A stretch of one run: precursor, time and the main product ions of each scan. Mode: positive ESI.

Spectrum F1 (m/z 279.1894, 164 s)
Top (60-100%): 109.0684 / 120.0784 / 154.9060 / 159.1178 / 160.0202 / 163.0402 / 177.0007 / 186.9898 / 196.9960 / 232.0043 / 237.0850 / 237.1156 / 245.0880 / 277.0882

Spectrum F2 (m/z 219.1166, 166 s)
Top (60-100%): 159.0803 / 161.0591 / 170.0565 / 175.0468 / 201.0916 / 217.1044
High (25-60%): 128.0609 / 130.0423 / 145.0705 / 169.1908 / 174.0714 / 189.0905 / 189.1185 / 190.1000

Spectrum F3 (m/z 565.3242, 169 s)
Top (60-100%): 181.0487 / 563.1298
High (25-60%): 123.0049 / 147.0401 / 219.1027 / 319.9342 / 342.0645 / 343.0922 / 360.0583 / 371.1849 / 373.1622 / 398.1441 / 545.3155 / 563.3309

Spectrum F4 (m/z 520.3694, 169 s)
Top (60-100%): 219.1019 / 265.1673 / 471.0362 / 503.3048
High (25-60%): 124.0755 / 201.0886 / 243.9644 / 289.1085 / 290.9081 / 320.1086 / 339.7716 / 443.1364 / 504.3086 / 517.2401

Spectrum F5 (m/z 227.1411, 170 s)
Top (60-100%): 107.0843 / 121.0944 / 133.1033 / 140.1137 / 140.9627 / 152.0358 / 154.1168 / 157.9876 / 165.1331 / 167.9762 / 189.1268 / 196.0975 / 209.1525 / 225.1025

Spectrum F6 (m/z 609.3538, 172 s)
Top (60-100%): 123.0460 / 267.1544 / 294.9887 / 407.2014 / 590.3734 / 607.2524
High (25-60%): 182.1233 / 267.1251 / 303.0759 / 356.2094 / 363.1806 / 367.1700 / 431.1243 / 507.1288

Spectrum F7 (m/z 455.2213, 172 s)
Top (60-100%): 239.0893
High (25-60%): 95.0495 / 107.0513 / 120.8755 / 139.0483 / 151.0367 / 181.0500 / 209.0777 / 249.1423 / 250.1170 / 279.1159 / 343.1033 / 348.9747 / 378.0722

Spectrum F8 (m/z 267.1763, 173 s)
Top (60-100%): 265.1015 / 265.1400
High (25-60%): 107.0864 / 123.0823 / 124.8505 / 128.9982 / 133.1034 / 171.8389 / 176.0436 / 198.0926 / 204.0667 / 219.1029 / 231.2048 / 249.1100

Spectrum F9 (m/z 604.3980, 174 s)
Top (60-100%): 587.3309
Mid (5-25%): 152.0413 / 181.0562 / 183.0729 / 259.1166 / 265.1580 / 275.0912 / 291.1272 / 367.1919 / 440.0507 / 445.1797 / 486.1396 / 521.9178 / 602.3149

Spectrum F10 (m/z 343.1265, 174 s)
Top (60-100%): 181.0492
High (25-60%): 325.0910
Mid (5-25%): 138.0389 / 145.0586 / 147.0428 / 153.0540 / 180.9893 / 199.0530 / 249.1081 / 268.0500 / 285.0692 / 300.2420 / 302.1036 / 326.0972

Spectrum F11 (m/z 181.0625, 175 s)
Top (60-100%): 141.9600
High (25-60%): 106.9527 / 108.0214 / 110.9764 / 121.0332 / 122.9764 / 138.0325 / 138.0506 / 142.9594 / 153.0540 / 161.9647 / 163.1446
Mid (5-25%): 107.0433 / 150.9782

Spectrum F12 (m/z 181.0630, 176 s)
Top (60-100%): 108.0193 / 109.0224 / 110.0395 / 123.0051 / 131.9739 / 142.0305 / 144.0990 / 151.0026 / 153.0568 / 154.0577 / 155.1018 / 165.0923 / 178.9016 / 178.9841

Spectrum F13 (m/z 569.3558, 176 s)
Top (60-100%): 249.1143
High (25-60%): 124.0513 / 148.9821 / 167.1057 / 204.0809 / 205.0487 / 223.0621 / 267.1183 / 273.1142 / 283.1500 / 317.0294 / 325.1636 / 473.1122 / 522.7954

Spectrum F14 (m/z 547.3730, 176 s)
Top (60-100%): 545.1929
High (25-60%): 150.0723 / 153.1155 / 177.1093 / 213.0940 / 221.1348 / 237.0943 / 248.1195 / 265.1571 / 267.1494 / 284.1593 / 443.0665 / 503.3015 / 535.8076

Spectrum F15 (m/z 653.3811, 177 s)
Top (60-100%): 103.0516 / 138.0691 / 169.0509 / 180.1253 / 280.1309 / 283.1836 / 287.2571 / 293.1391 / 345.1301 / 395.1636 / 395.7296 / 528.2239 / 542.5446 / 650.2114

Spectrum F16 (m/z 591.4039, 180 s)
Top (60-100%): 309.1834
High (25-60%): 121.0331 / 133.0819 / 177.1185 / 181.0479 / 193.0855 / 265.1415 / 266.1697 / 291.1152 / 335.1434 / 351.2123 / 355.2110 / 433.1474 / 503.3088

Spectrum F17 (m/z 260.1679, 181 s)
Top (60-100%): 127.1132 / 209.1549 / 227.1646
High (25-60%): 96.9938 / 109.0995 / 160.0580 / 173.1362 / 183.1077 / 186.0738 / 191.1434 / 195.0567 / 228.1611 / 248.2102 / 258.2585

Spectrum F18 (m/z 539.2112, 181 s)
Top (60-100%): 125.0640 / 137.0584 / 151.0441 / 179.0639 / 181.0616 / 197.0854 / 269.0836 / 346.1550 / 379.1836 / 419.0857 / 470.2722 / 520.2545
High (25-60%): 271.1049 / 313.1045

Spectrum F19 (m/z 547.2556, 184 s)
Top (60-100%): 137.0575 / 138.1417 / 179.0693 / 245.1348 / 267.1588 / 291.0747 / 307.1553 / 309.0786 / 309.1906 / 316.0592 / 387.1325 / 464.7302 / 527.2642 / 545.2101

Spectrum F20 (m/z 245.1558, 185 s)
Top (60-100%): 171.1005
High (25-60%): 125.0962 / 227.1263 / 228.1528
Mid (5-25%): 97.1007 / 107.0865 / 116.0028 / 143.1022 / 153.0878 / 171.0417 / 189.1064 / 216.1350 / 221.2558 / 243.0828

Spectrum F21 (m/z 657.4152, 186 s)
Top (60-100%): 393.1865
High (25-60%): 285.1290
Mid (5-25%): 174.0873 / 227.1379 / 269.0970 / 307.1052 / 336.7270 / 352.1014 / 394.1849 / 394.2232 / 503.9527 / 652.2286 / 653.4032 / 655.6588

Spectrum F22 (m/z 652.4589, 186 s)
Top (60-100%): 285.1294 / 393.1848 / 635.3943
High (25-60%): 109.0665 / 144.0824 / 148.0848 / 164.0763 / 221.1374 / 227.1169 / 313.1578 / 387.1819 / 393.2231 / 407.2036 / 650.7403

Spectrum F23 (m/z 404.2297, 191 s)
Top (60-100%): 393.2139 / 393.7148
High (25-60%): 133.0873 / 203.0630 / 205.0914 / 208.0977 / 220.1528 / 247.1017 / 274.1280 / 356.1082 / 384.1546 / 387.1346 / 389.1891 / 402.1214

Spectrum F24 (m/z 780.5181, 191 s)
Top (60-100%): 95.0515 / 175.0653 / 204.1235 / 255.0894 / 263.1008 / 300.1142 / 335.0999 / 339.0972 / 343.1404 / 351.2203 / 389.0360 / 401.1203 / 437.2328 / 507.2592

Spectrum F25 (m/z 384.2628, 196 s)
Top (60-100%): 177.1185 / 178.1120 / 188.1019 / 221.1378 / 273.0616 / 318.6971 / 382.2151
High (25-60%): 243.1448 / 275.1209 / 300.0524 / 309.1908 / 325.1673 / 363.2228 / 382.1694

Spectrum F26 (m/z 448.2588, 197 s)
Top (60-100%): 437.7315 / 445.7480
High (25-60%): 122.0701 / 165.0464 / 185.0547 / 195.0347 / 231.0748 / 309.0858 / 358.1016 / 427.6525 / 437.2379 / 438.7574 / 445.0957 / 446.1585

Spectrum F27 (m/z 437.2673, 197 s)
Top (60-100%): 103.8655 / 133.0874 / 152.0438 / 172.0739 / 196.1006 / 252.1389 / 285.1533 / 329.3615 / 344.2180 / 407.0292 / 415.2125 / 426.7404 / 435.1382 / 435.2554

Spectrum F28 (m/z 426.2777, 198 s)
Top (60-100%): 417.2398 / 417.7385
High (25-60%): 229.0344 / 232.1333 / 263.1527 / 284.1293 / 338.1198 / 403.2120 / 415.7603 / 419.0985 / 423.2768 / 423.7519 / 424.1959 / 424.2402

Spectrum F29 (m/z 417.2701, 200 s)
Top (60-100%): 89.9833 / 110.9722 / 174.0295 / 199.7797 / 202.1948 / 210.1181 / 238.1651 / 265.1248 / 273.1111 / 339.1782 / 364.0806 / 373.1051 / 406.7665 / 415.1833

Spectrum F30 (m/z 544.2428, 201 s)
Top (60-100%): 181.0488
High (25-60%): 153.0560
Mid (5-25%): 93.0348 / 133.0827 / 154.0625 / 181.0748 / 183.0573 / 185.0819 / 199.0568 / 325.0931 / 326.1007 / 343.1021 / 344.1044 / 345.1026

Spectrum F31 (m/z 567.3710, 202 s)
Top (60-100%): 181.0519
High (25-60%): 217.0807 / 221.0808 / 237.0880 / 259.1707 / 313.1010 / 318.0504 / 344.1002 / 381.1859 / 441.7718 / 463.2509 / 521.1592 / 547.2645 / 565.1368

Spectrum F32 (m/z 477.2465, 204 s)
Top (60-100%): 279.1378 / 280.1367 / 297.1464
High (25-60%): 213.0874 / 237.0894 / 254.0691 / 345.1437 / 449.9077
Mid (5-25%): 183.0810 / 189.0694 / 211.0774 / 224.0803 / 404.2716 / 453.8844

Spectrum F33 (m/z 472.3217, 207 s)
Top (60-100%): 133.0848 / 177.1122 / 221.1351 / 353.1103 / 429.2550 / 452.2577 / 466.9253 / 469.2664
High (25-60%): 150.0553 / 265.1614 / 296.1387 / 397.1962 / 452.2112 / 464.9192

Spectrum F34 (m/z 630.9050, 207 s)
Top (60-100%): 137.0702 / 163.0785 / 207.0857 / 283.1690 / 301.1303 / 343.1098 / 357.1871 / 437.2331 / 573.1661 / 628.3762 / 628.8896
High (25-60%): 181.0433 / 195.2293 / 353.1365

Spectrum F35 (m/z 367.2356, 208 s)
Top (60-100%): 161.0869 / 251.1256 / 252.1301 / 309.1706 / 333.2009 / 365.2007
High (25-60%): 130.9357 / 167.0703 / 263.0943 / 283.0599 / 320.0733 / 329.0399 / 333.2299 / 347.1927

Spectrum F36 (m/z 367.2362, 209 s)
Top (60-100%): 251.1237 / 309.1701 / 365.1906
High (25-60%): 160.0757 / 167.0491 / 195.1041 / 205.9873 / 252.1356 / 255.0322 / 308.1626 / 323.1212 / 347.7381 / 349.1925 / 350.2070

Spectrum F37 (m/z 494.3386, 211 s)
Top (60-100%): 135.0854 / 138.0646 / 177.1057 / 216.1671 / 221.1404 / 222.1418 / 242.1095 / 265.1646 / 402.9043 / 457.1976 / 457.3242 / 464.8893 / 478.2952 / 479.5667

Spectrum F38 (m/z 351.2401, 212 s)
Top (60-100%): 78.0167 / 103.0538 / 125.0998 / 144.0919 / 235.0930 / 237.0638 / 293.1363 / 297.1637 / 316.3071 / 333.2012 / 349.1241 / 349.1548
High (25-60%): 236.0873 / 349.1916

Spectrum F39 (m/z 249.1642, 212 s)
Top (60-100%): 109.0311 / 109.0623 / 115.9664 / 137.1005 / 176.1758 / 185.0033 / 201.1350 / 203.0787 / 211.1001 / 222.0231 / 230.1229 / 242.0971 / 247.1297
High (25-60%): 232.0834

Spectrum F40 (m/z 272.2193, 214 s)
Top (60-100%): 107.0534 / 119.0794 / 120.8449 / 131.0017 / 140.1111 / 146.8810 / 150.9829 / 165.0769 / 166.0807 / 171.0792 / 211.1982 / 224.1064 / 239.1148 / 261.0388

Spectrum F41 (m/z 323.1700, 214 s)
Top (60-100%): 181.0577 / 205.0030 / 291.0576 / 291.9954
High (25-60%): 145.0609 / 161.0591 / 207.1628 / 244.0609 / 255.0162 / 265.1383 / 266.1373 / 271.1606 / 321.1093 / 321.1886

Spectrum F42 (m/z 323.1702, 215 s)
Top (60-100%): 135.0482 / 136.0515 / 221.1608 / 267.2684 / 321.1601
High (25-60%): 107.0823 / 119.0881 / 214.0653 / 227.0927 / 233.0513 / 242.9802 / 243.1725 / 254.0954 / 286.1318

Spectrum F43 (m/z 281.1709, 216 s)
Top (60-100%): 103.0618 / 105.0723 / 147.0403 / 163.0809 / 214.0508 / 281.1733
High (25-60%): 121.0266 / 133.0643 / 143.0426 / 181.0538 / 194.0907 / 209.1152 / 223.1333 / 279.1479

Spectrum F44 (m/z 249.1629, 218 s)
Top (60-100%): 109.0684 / 110.9700 / 151.1517 / 206.0558 / 247.1048
High (25-60%): 187.1422 / 193.1658 / 220.1055 / 247.2362
Mid (5-25%): 177.1384

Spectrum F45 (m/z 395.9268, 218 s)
Top (60-100%): 393.2209 / 394.1894
High (25-60%): 146.0934 / 177.1040 / 199.1286 / 201.0106 / 209.1008 / 211.0652 / 254.1402 / 301.8439 / 319.0842 / 393.2632 / 393.8909 / 394.1516

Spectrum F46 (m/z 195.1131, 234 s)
Top (60-100%): 109.9620 / 113.9458 / 126.1236 / 149.0114 / 155.1094 / 185.0845
High (25-60%): 133.0852 / 151.1104 / 169.0668 / 193.0831

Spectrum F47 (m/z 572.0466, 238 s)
Top (60-100%): 210.1093 / 254.1431 / 261.1129 / 287.1832 / 437.2371 / 569.9686 / 570.3229
High (25-60%): 199.1395 / 253.1922 / 265.1709 / 435.2087 / 554.6738 / 563.3504 / 565.6685

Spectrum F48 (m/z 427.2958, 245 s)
Top (60-100%): 131.0314 / 133.0828 / 144.0752 / 165.0899 / 175.0798 / 195.7664 / 245.1318 / 264.0638 / 294.1763 / 305.1350 / 373.1935 / 386.1253 / 425.2090 / 425.2611

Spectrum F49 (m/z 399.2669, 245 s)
Top (60-100%): 129.0661 / 151.1152 / 179.1440 / 201.1322 / 225.0103 / 227.1349 / 261.2031 / 263.0752 / 277.1515 / 295.0918 / 358.0641 / 372.1601 / 379.2849 / 380.2029

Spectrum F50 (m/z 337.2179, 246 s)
Top (60-100%): 151.0933 / 162.0079 / 165.0031 / 183.0811 / 214.2463 / 237.0885 / 274.0659 / 283.1307 / 291.0955 / 293.0818 / 305.1347 / 306.1506 / 335.1819 / 335.2097

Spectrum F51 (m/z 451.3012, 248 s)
Top (60-100%): 133.0852 / 225.1085 / 336.1886 / 449.2545
High (25-60%): 124.0780 / 160.9912 / 166.0836 / 207.1009 / 210.1182 / 265.1711 / 267.1679 / 330.0917 / 333.1369 / 359.2175

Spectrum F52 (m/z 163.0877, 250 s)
Top (60-100%): 91.0550 / 97.9744 / 105.0368 / 106.0388 / 116.0714 / 118.0675 / 121.1033 / 131.0591 / 139.9817 / 140.9842 / 143.9916
High (25-60%): 146.0598 / 161.1098

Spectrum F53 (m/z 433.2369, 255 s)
Top (60-100%): 433.2386
High (25-60%): 129.0750 / 145.0297 / 155.0671 / 174.0845 / 208.0690 / 209.0807 / 227.1223 / 260.1586 / 304.0192 / 388.1454 / 395.2350 / 411.7765 / 431.3344

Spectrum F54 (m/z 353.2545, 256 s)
Top (60-100%): 171.1039 / 199.1386 / 209.0633 / 231.0715 / 245.1221 / 271.1474 / 279.1558 / 282.1698 / 283.1099 / 298.6884 / 322.1308 / 337.1611 / 342.2486 / 351.1642

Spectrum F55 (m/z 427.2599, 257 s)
Top (60-100%): 425.2481
High (25-60%): 246.1110 / 355.0874
Mid (5-25%): 119.0816 / 221.0839 / 263.1266 / 265.0314 / 319.1873 / 321.0389 / 321.1744 / 373.2624 / 379.2690 / 396.9897 / 424.2308

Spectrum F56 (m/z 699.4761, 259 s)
Top (60-100%): 309.1174 / 639.8963
High (25-60%): 133.0829 / 193.0637 / 205.1030 / 267.1609 / 340.0952 / 384.2155 / 442.2663 / 655.6537 / 682.7736 / 688.1682 / 688.2448 / 697.9532

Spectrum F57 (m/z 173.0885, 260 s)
Top (60-100%): 102.0561 / 109.1023 / 111.1168 / 118.9578 / 133.9266 / 153.0047 / 154.9630 / 171.0650
High (25-60%): 114.9484

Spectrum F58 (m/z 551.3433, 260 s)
Top (60-100%): 135.0830 / 146.0958 / 262.1365 / 295.0949 / 352.2057 / 388.3455 / 406.2424 / 518.1824 / 522.1903 / 524.1158 / 527.1180 / 533.4744 / 538.8106 / 545.9621

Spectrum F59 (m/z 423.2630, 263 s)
Top (60-100%): 109.0684 / 145.0346 / 173.1353 / 213.1056 / 215.1003 / 251.0623 / 272.8511 / 292.2030 / 349.1795 / 363.2150 / 366.9948 / 375.1797 / 398.2239 / 421.2580

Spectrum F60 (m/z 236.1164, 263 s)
Top (60-100%): 95.0865 / 128.9846 / 138.0575 / 153.0219 / 170.0695 / 172.1181 / 186.9300 / 192.1383 / 192.1576 / 204.1264 / 219.0086 / 227.0597 / 234.1829
High (25-60%): 181.0481

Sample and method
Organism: Homo sapiens
MS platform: maXis
Preparation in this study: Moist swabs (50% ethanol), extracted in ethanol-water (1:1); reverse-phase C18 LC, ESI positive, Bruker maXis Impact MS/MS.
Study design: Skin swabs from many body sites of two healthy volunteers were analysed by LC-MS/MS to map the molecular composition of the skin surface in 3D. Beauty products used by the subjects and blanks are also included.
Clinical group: healthy
Extract: ethanol-water (1:1)
Material: skin swab
Method: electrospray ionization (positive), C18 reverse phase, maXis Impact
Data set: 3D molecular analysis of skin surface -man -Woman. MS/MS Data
